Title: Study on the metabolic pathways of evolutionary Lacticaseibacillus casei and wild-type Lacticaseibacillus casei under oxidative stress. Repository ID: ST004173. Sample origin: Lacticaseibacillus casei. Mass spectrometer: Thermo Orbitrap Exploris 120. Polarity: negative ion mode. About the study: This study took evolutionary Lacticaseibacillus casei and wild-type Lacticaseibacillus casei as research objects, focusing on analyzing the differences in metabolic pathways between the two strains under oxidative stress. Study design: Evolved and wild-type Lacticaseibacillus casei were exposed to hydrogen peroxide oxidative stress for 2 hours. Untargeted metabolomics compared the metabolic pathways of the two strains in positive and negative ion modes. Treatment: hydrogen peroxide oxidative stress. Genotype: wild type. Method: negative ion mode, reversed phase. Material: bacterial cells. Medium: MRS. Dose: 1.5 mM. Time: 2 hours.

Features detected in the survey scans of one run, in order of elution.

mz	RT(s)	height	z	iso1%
118.9269	327	1.6e6	-	-
391.2852	327	5.3e5	1	22
253.7939	327	4.7e5	-	-
316.7789	328	8.1e5	-	-
581.1381	330	1.4e6	1	24
295.7364	330	7.7e5	-	-
215.1654	330	4.8e5	-	-
351.2306	330	2.2e6	1	20
484.2764	330	1.2e6	-	-
415.1792	330	1.1e6	1	24
383.2414	330	1.1e6	1	27
272.0930	331	5.3e5	-	-
327.2542	332	1.3e6	-	-
299.7304	332	4.8e5	-	-
645.1506	333	2.6e6	1	21
98.9392	333	2.0e6	-	-
745.0758	333	1.1e6	1	39
717.0810	333	8.4e5	1	34
635.1218	333	6.7e5	-	-
75.0087	333	1.8e6	-	-
118.9269	333	1.4e6	-	-
285.1116	333	8.8e5	-	-
295.1403	333	2.5e6	1	16
349.0598	333	7.9e5	1	24
249.1349	333	6.5e5	-	-
373.9996	333	4.3e5	-	-
91.0037	334	7.7e5	-	-
597.1328	334	1.1e6	1	26
809.0883	336	3.0e6	1	37
98.9391	336	2.0e6	-	-
709.1632	336	1.8e6	1	25
781.0936	336	8.8e5	1	35
699.1343	336	4.2e5	-	-
75.0087	337	1.7e6	-	-
733.0760	337	4.4e5	1	34
338.7609	337	4.2e5	-	-
661.1458	337	1.3e6	1	22
761.0712	337	5.3e5	1	40
407.2474	338	4.9e5	-	-
845.1063	338	9.5e5	1	32
116.9216	338	7.6e5	-	-
774.1794	338	4.8e5	-	-
825.0833	340	1.2e6	1	38
725.1583	340	8.0e5	1	34
98.9392	340	2.1e6	-	-
909.1188	340	7.6e5	1	42
722.5063	341	4.3e5	-	-
75.0087	342	1.6e6	-	-
889.0961	342	1.3e6	1	36
789.1707	342	6.2e5	1	31
707.4868	342	6.8e5	-	-
239.0675	342	1.4e6	1	13
293.2123	343	3.3e6	1	21
311.2229	343	2.8e6	1	20
953.1084	343	1.2e6	1	39
853.1832	343	4.7e5	1	39
773.1757	345	1.7e6	-	-
283.1704	345	5.9e5	-	-
98.9391	346	2.4e6	-	-
515.3590	346	5.1e5	1	35
763.1469	346	4.2e5	-	-
427.3065	346	1.8e6	1	22
116.9214	346	9.1e5	-	-
382.1762	346	5.7e5	-	-
725.1581	346	4.8e5	-	-
100.9378	346	4.3e5	-	-
383.2803	347	2.8e6	1	26
837.1880	347	1.8e6	1	31
205.8397	347	5.9e5	-	-
471.3329	347	9.5e5	1	31
400.1478	347	1.4e6	1	28
355.2277	347	1.1e6	1	28
827.1589	347	6.4e5	-	-
190.9285	347	6.1e5	-	-
381.1738	347	2.0e6	-	-
442.0902	347	1.2e6	1	24
257.8192	347	6.3e5	-	-
98.9391	348	2.5e6	-	-
725.3969	348	1.1e6	1	42
233.1547	348	2.9e6	1	16
207.8368	348	6.0e5	-	-
198.8084	348	7.5e5	-	-
973.1311	348	6.4e5	-	-
891.1716	348	5.9e5	1	40
789.1705	348	4.5e5	1	45
243.1966	349	2.1e6	1	14
901.2004	349	1.7e6	1	35
357.2646	349	9.5e5	1	25
128.0353	349	7.3e5	-	-
889.0958	349	7.1e5	1	34
965.2128	349	1.6e6	1	40
955.1833	350	4.9e5	1	42
853.1827	350	4.7e5	1	42
953.1082	350	8.9e5	1	39
257.8466	350	4.4e5	-	-
721.5029	350	8.9e5	-	-
293.1790	351	2.2e6	-	-
98.9392	351	2.3e6	-	-
182.9887	351	1.0e6	-	-
297.2436	352	1.4e6	-	-
457.2114	352	5.8e5	1	32
742.5396	353	5.2e5	-	-
128.0102	354	5.3e5	-	-
384.1816	354	4.2e5	1	23
98.9392	355	2.4e6	-	-
313.2386	356	1.1e6	1	17
269.2123	357	1.4e6	1	21
100.9363	358	8.7e5	-	-
116.9213	358	7.9e5	-	-
314.1399	358	7.0e5	-	-
295.2280	359	6.9e5	1	21
145.9236	360	2.7e6	-	-
473.2828	361	1.9e6	1	30
509.2887	361	8.2e5	-	-
98.9392	361	3.3e6	-	-
118.9269	361	1.1e6	-	-
409.3112	361	4.4e5	-	-
119.9076	361	4.2e5	-	-
102.9319	361	1.8e6	-	-
116.9213	361	1.2e6	-	-
162.8390	361	5.5e5	-	-
173.9262	361	4.9e5	-	-
773.5343	361	4.6e5	-	-
163.8974	361	4.3e5	-	-
554.3185	361	7.5e5	-	-
128.9285	361	5.9e5	-	-
118.9269	363	1.2e6	-	-
553.3149	363	2.3e6	-	-
116.9213	363	1.2e6	1	8
472.0433	363	5.4e5	1	27
436.0664	363	7.5e5	1	23
537.3282	363	6.4e5	1	36
411.1268	363	5.0e5	1	32
733.5029	363	4.5e5	-	-
116.9218	364	7.1e5	-	-
347.1712	365	1.8e6	1	23
337.1427	365	7.0e5	1	19
297.1860	366	6.1e5	1	22
128.0353	367	6.7e5	-	-
75.0087	367	1.2e6	-	-
356.1866	368	6.0e5	-	-
442.2962	368	4.9e5	1	34
155.8657	368	1.3e6	-	-
249.1496	368	1.3e6	1	17
412.3432	368	5.6e5	1	25
201.8021	369	2.8e6	1	3
193.8156	369	1.4e6	-	-
335.2359	369	1.4e6	1	22
418.1583	369	6.1e5	1	28
160.8420	369	5.7e5	-	-
399.1843	369	2.5e6	1	27
367.2465	369	2.0e6	1	22
153.8686	369	1.8e6	-	-
116.9212	369	8.6e5	-	-
380.2805	369	8.5e5	1	26
460.1006	369	6.7e5	1	17
435.2340	369	6.1e5	1	25
447.1897	369	4.6e5	1	25
118.9269	369	1.0e6	-	-
87.0087	370	1.1e6	-	-
100.9294	370	4.6e5	-	-
333.2201	370	8.4e5	-	-
371.2227	371	6.4e5	1	23
745.5030	371	6.1e5	-	-
325.2173	372	4.6e5	1	25
563.3440	372	1.1e6	1	34
87.0087	373	1.1e6	-	-
128.0102	373	6.0e5	-	-
337.1872	373	1.2e6	1	20
87.0087	374	1.2e6	-	-
118.9269	374	1.0e6	-	-
128.0101	374	5.6e5	-	-
102.9378	375	4.3e5	-	-
116.9220	376	7.3e5	-	-
323.1536	376	4.9e5	1	16
102.9319	376	1.8e6	-	-
116.9213	376	1.0e6	-	-
100.9291	377	5.0e5	-	-
102.9378	377	4.7e5	-	-
75.0087	379	1.2e6	-	-
132.8679	379	6.1e5	-	-
100.9294	379	4.2e5	-	-
116.9212	379	1.1e6	-	-
295.2279	379	7.2e5	1	22
271.2279	381	1.0e6	1	20
100.9291	381	5.5e5	-	-
102.9319	381	2.0e6	-	-
397.1688	381	1.2e6	1	27
87.0087	381	1.0e6	-	-
116.9213	381	1.1e6	-	-
328.1555	381	7.1e5	1	15
102.9378	381	5.1e5	-	-
118.9269	382	1.1e6	-	-
370.2022	383	5.4e5	1	31
87.0087	384	1.0e6	-	-
128.0102	385	6.9e5	-	-
102.9378	385	4.9e5	-	-
100.9296	385	5.1e5	-	-
116.9213	385	1.2e6	-	-
102.9319	386	2.0e6	-	-
118.9269	386	1.1e6	-	-
100.9300	386	4.5e5	-	-
116.9217	386	8.0e5	-	-
297.2435	387	1.1e6	1	19
102.9319	388	2.0e6	-	-
100.9292	388	5.0e5	-	-
174.8872	388	5.9e5	-	-
718.5965	389	5.6e5	-	-
431.2592	389	5.0e5	1	27
102.9378	389	4.9e5	-	-
717.5301	390	4.2e5	-	-
377.1425	390	7.6e5	1	28
75.0087	390	1.0e6	-	-
305.1974	390	1.5e6	1	19
118.9269	390	1.1e6	-	-
299.2593	390	4.3e5	-	-
317.1975	391	2.2e6	1	18
341.1739	391	1.1e6	1	23
100.9295	391	5.7e5	-	-
417.1227	391	4.9e5	1	38
118.9269	392	1.0e6	-	-
102.9378	393	4.8e5	-	-
118.9269	393	1.0e6	-	-
100.9293	393	5.6e5	-	-
75.0087	394	9.7e5	-	-
271.2280	394	5.9e5	1	20
89.0244	395	3.4e6	-	-
102.9379	395	6.0e5	-	-
564.3446	395	1.1e6	1	39
409.2263	395	7.9e5	1	32
128.0102	395	7.0e5	-	-
455.2321	395	6.5e5	1	33
445.2035	395	4.7e5	1	30
102.9320	396	2.2e6	-	-
102.9378	396	5.4e5	-	-
116.9213	397	1.2e6	-	-
100.9295	397	5.6e5	-	-
102.9320	398	2.3e6	-	-
118.9269	398	1.3e6	-	-
128.0102	398	7.6e5	-	-
102.9378	398	5.8e5	-	-
75.0087	399	8.6e5	-	-
378.3013	400	2.2e6	1	28
100.9295	400	6.3e5	-	-
102.9378	401	5.4e5	-	-
116.9213	401	1.1e6	-	-
89.0244	401	3.2e6	-	-
100.9293	402	5.3e5	-	-
297.2436	403	6.2e5	1	20
589.4502	403	7.6e5	-	-
100.9294	404	5.9e5	-	-
75.0087	405	8.4e5	-	-
451.2737	406	1.0e6	1	32
102.9320	406	2.4e6	-	-
497.2787	406	6.8e5	1	37
491.3412	406	6.8e5	-	-
100.9294	406	6.1e5	-	-
718.5993	406	5.0e5	-	-
89.0244	406	3.2e6	-	-
116.9213	407	1.1e6	-	-
75.0087	407	8.4e5	-	-
426.3013	407	2.5e6	1	26
826.5487	408	4.6e5	-	-
321.2202	408	4.5e5	-	-
118.9269	408	1.1e6	-	-
102.9320	408	2.5e6	-	-
102.9378	409	5.4e5	-	-
100.9299	409	4.7e5	-	-
284.8413	410	1.3e6	-	-
102.9378	410	6.5e5	-	-
492.2424	411	7.0e5	1	30
407.2653	411	7.0e5	1	34
100.9295	411	6.5e5	-	-
118.9269	411	1.0e6	-	-
102.9320	412	2.5e6	-	-
89.0244	413	3.1e6	-	-
116.9220	413	8.4e5	-	-
102.9378	413	6.8e5	-	-
102.9568	414	7.4e5	-	-
116.9218	414	9.4e5	-	-
205.8397	416	4.4e5	-	-
102.9378	416	8.9e5	-	-
398.1321	417	2.0e6	1	31
704.5939	417	7.4e5	1	46
813.6112	417	7.2e5	-	-
642.3958	417	6.1e5	1	46
702.6175	417	5.6e5	1	39
444.0679	417	5.1e5	1	26
874.6990	417	4.9e5	-	-
114.9341	417	2.8e6	-	-
728.6396	417	2.1e6	-	-
440.0745	417	1.8e6	1	26
798.5559	417	1.3e6	-	-
714.6246	417	1.2e6	1	42
316.9479	417	1.0e6	-	-
743.6056	417	1.0e6	-	-
113.9263	417	9.5e5	-	-
165.0193	417	6.4e5	1	16
720.6095	417	5.5e5	1	51
310.8418	417	5.4e5	-	-
133.9236	417	4.6e5	-	-
215.0329	417	4.6e5	-	-
740.6409	417	4.4e5	1	56
99.9258	417	1.6e6	-	-
128.9285	417	1.4e6	-	-
718.6058	417	1.3e6	-	-
248.9605	417	1.2e6	-	-
84.9387	417	8.7e5	-	-
377.1637	417	8.6e5	1	24
801.5724	417	4.5e5	-	-
83.9309	417	4.2e5	-	-
684.6150	418	7.2e5	-	-
717.5999	418	1.6e6	-	-
429.1948	418	1.4e6	1	32
729.6437	418	1.1e6	-	-
423.3268	418	1.0e6	1	42
137.8919	418	8.9e5	-	-
180.9731	418	4.2e5	-	-
132.9002	418	1.2e6	-	-
719.6126	418	5.0e5	-	-
713.6496	418	4.2e5	-	-
135.8948	419	2.7e6	-	-
100.9370	419	1.1e6	-	-
690.5084	419	9.1e5	1	38
799.5575	419	8.1e5	-	-
800.5677	419	8.0e5	-	-
116.9216	419	1.4e6	-	-
132.8679	419	1.3e6	-	-
128.0102	419	9.9e5	-	-
460.0901	419	4.9e5	-	-
712.6462	419	9.0e5	-	-
458.0929	419	5.5e5	-	-
716.5248	420	9.9e5	-	-
794.6125	420	5.1e5	-	-
418.2445	420	1.1e6	-	-
75.0087	420	8.6e5	-	-
720.3752	420	7.3e5	1	63
383.2260	420	4.4e5	-	-
89.0244	420	3.1e6	-	-
373.1975	420	2.9e6	1	25
118.9269	420	1.7e6	-	-
94.8093	420	9.2e5	-	-
396.2242	420	8.1e5	-	-
416.1508	420	6.0e5	-	-
275.1510	420	5.9e5	-	-
257.8466	420	4.7e5	-	-
885.5433	420	4.3e5	-	-
423.2600	421	2.6e6	1	26
602.4826	421	2.3e6	1	39
409.2443	421	8.8e5	1	32
101.9363	421	4.4e5	-	-
84.0090	421	4.2e5	-	-
421.2446	421	6.3e5	-	-
693.4708	421	6.3e5	-	-
771.5183	421	5.4e5	-	-
104.9539	421	4.2e5	-	-
713.6489	421	4.5e5	-	-
435.1533	421	7.2e5	-	-
100.9289	422	6.5e5	-	-
285.8413	422	4.2e5	-	-
102.9568	422	1.1e6	-	-
246.9812	422	1.1e6	-	-
102.9378	424	6.5e5	-	-
100.9291	424	6.5e5	-	-
100.9379	425	9.3e5	-	-
473.3060	425	1.6e6	1	33
222.8408	426	5.9e5	-	-
100.9293	427	6.6e5	-	-
212.9108	427	4.4e5	-	-
118.9269	428	1.2e6	-	-
284.8412	428	1.4e6	-	-
102.9378	428	6.9e5	-	-
118.9268	429	1.1e6	-	-
691.3673	429	8.4e5	1	55
380.3168	430	9.1e5	1	31
100.9296	430	6.7e5	-	-
102.9378	430	5.5e5	-	-
677.3517	431	4.9e5	-	-
118.9269	432	1.1e6	-	-
316.9479	432	8.3e5	-	-
128.0102	432	6.9e5	-	-
384.9352	433	4.2e5	-	-
183.9344	433	4.9e5	-	-
116.9213	433	1.1e6	-	-
102.9568	434	8.5e5	-	-
89.0244	434	2.6e6	-	-
102.9378	434	6.8e5	-	-
100.9292	434	6.7e5	-	-
184.9159	434	9.0e5	-	-
118.9269	434	1.3e6	-	-
339.1997	436	6.2e5	-	-
256.8463	436	1.8e6	-	-
303.2000	436	9.9e5	1	21
747.5185	436	1.4e6	1	48
118.9269	437	1.2e6	-	-
893.5764	437	7.7e5	1	55
100.9292	437	6.1e5	-	-
118.9183	438	8.0e5	-	-
677.4762	438	4.8e5	-	-
257.8566	438	4.5e5	-	-
